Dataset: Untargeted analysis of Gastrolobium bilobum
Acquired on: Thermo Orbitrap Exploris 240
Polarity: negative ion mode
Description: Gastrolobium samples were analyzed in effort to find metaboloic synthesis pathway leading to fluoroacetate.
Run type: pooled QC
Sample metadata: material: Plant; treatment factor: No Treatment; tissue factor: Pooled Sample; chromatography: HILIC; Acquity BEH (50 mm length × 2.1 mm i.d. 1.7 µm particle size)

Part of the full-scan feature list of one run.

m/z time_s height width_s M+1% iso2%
387.1309 84 8.4e4 2 - -
135.8948 84 8.1e4 5 - -
165.0226 84 7.9e4 5 - -
153.8686 84 6.7e4 2 - -
214.8800 84 6.5e4 2 - -
255.8223 84 5.3e4 2 - -
168.0415 84 5.3e4 1 - -
362.8754 84 5.2e4 9 - -
192.9245 84 5.2e4 2 - -
449.1092 84 4.8e4 3 - -
162.9399 84 4.7e4 3 - -
160.9658 84 4.6e4 2 - -
124.9840 84 4.5e4 3 - -
257.8192 84 4.4e4 2 - -
155.8658 84 4.3e4 2 - -
316.9092 84 3.6e4 3 - -
192.9292 84 3.5e4 2 - -
242.0675 84 3.5e4 3 - -
365.0361 84 3.4e4 5 - -
286.9121 84 3.3e4 3 - -
197.0289 84 3.1e4 3 - -
197.9010 84 3.1e4 2 - -
310.1224 84 3.1e4 3 - -
216.8537 84 3.0e4 2 - -
286.9510 84 3.0e4 3 - -
290.9226 84 3.0e4 1 - -
269.0315 85 4.3e5 3 14 -
235.0824 85 3.8e5 2 - -
177.9296 85 3.5e5 2 13 -
174.9352 85 1.8e5 2 - -
136.8917 85 1.7e5 4 - -
205.9324 85 1.6e5 3 - -
208.9346 85 1.5e5 4 - -
451.2187 85 1.3e5 2 - -
167.8367 85 1.1e5 3 - -
174.8287 85 1.0e5 3 - -
342.1041 85 9.4e4 2 - -
222.9347 85 7.0e4 2 - -
197.8523 85 6.0e4 2 - -
164.8362 85 5.9e4 2 - -
441.1896 85 5.4e4 3 - -
439.1821 85 5.1e4 5 - -
226.1087 85 4.9e4 1 - -
188.0929 85 4.4e4 3 - -
207.9186 85 4.0e4 3 - -
230.9980 85 3.9e4 4 - -
249.0881 85 3.9e4 2 - -
72.9931 85 3.0e4 5 - -
263.9380 85 2.6e5 2 7 -
235.9536 85 1.4e5 4 - -
468.2086 85 1.1e5 2 - -
306.0579 85 6.9e4 5 - -
195.8552 85 5.2e4 4 - -
253.0314 85 4.7e4 11 - -
57.0346 85 4.1e4 5 - -
259.0589 85 3.4e4 1 - -
307.0172 85 3.4e4 5 - -
468.1281 85 3.3e4 2 - -
133.0506 85 3.0e5 2 - -
215.0394 85 5.1e4 2 - -
432.1508 85 4.8e4 3 - -
456.1724 85 4.5e4 3 - -
161.9426 85 4.4e4 2 - -
286.0783 85 3.6e4 1 - -
343.1400 85 5.9e4 2 - -
385.1466 85 5.4e4 2 - -
701.1730 85 4.8e4 1 - -
272.0887 85 4.1e4 1 - -
69.2407 86 1.9e5 1 - -
626.1700 86 8.7e4 3 - -
691.1490 86 7.7e4 4 - -
495.1469 86 7.4e4 1 - -
69.3523 86 5.8e4 1 - -
549.2014 86 5.3e4 2 - -
727.1726 86 4.0e4 3 - -
315.9379 86 3.9e4 7 - -
85.9465 86 3.2e4 3 - -
223.0612 86 2.9e5 2 - -
688.1627 86 9.3e4 4 - -
670.1703 86 6.7e4 3 - -
313.0353 86 6.6e4 3 - -
411.1296 86 6.0e4 2 - -
385.1138 86 4.4e4 2 - -
189.0768 86 4.3e4 4 - -
76.2404 86 4.0e4 2 - -
231.0875 86 3.6e4 5 - -
314.1092 86 3.1e4 2 - -
355.1036 86 2.6e5 2 16 -
68.9958 86 6.6e4 2 - -
741.0971 86 6.6e4 4 - -
312.0596 86 6.1e4 2 - -
423.1427 87 2.0e5 1 25 33
487.0914 87 9.9e4 1 - -
224.8661 87 5.4e4 1 - -
501.1595 87 4.6e4 3 - -
267.0661 87 4.7e5 1 17 -
388.0920 87 2.2e5 2 11 -
371.1017 87 1.4e5 2 - -
361.0730 87 9.4e4 2 - -
471.1297 87 9.1e4 1 - -
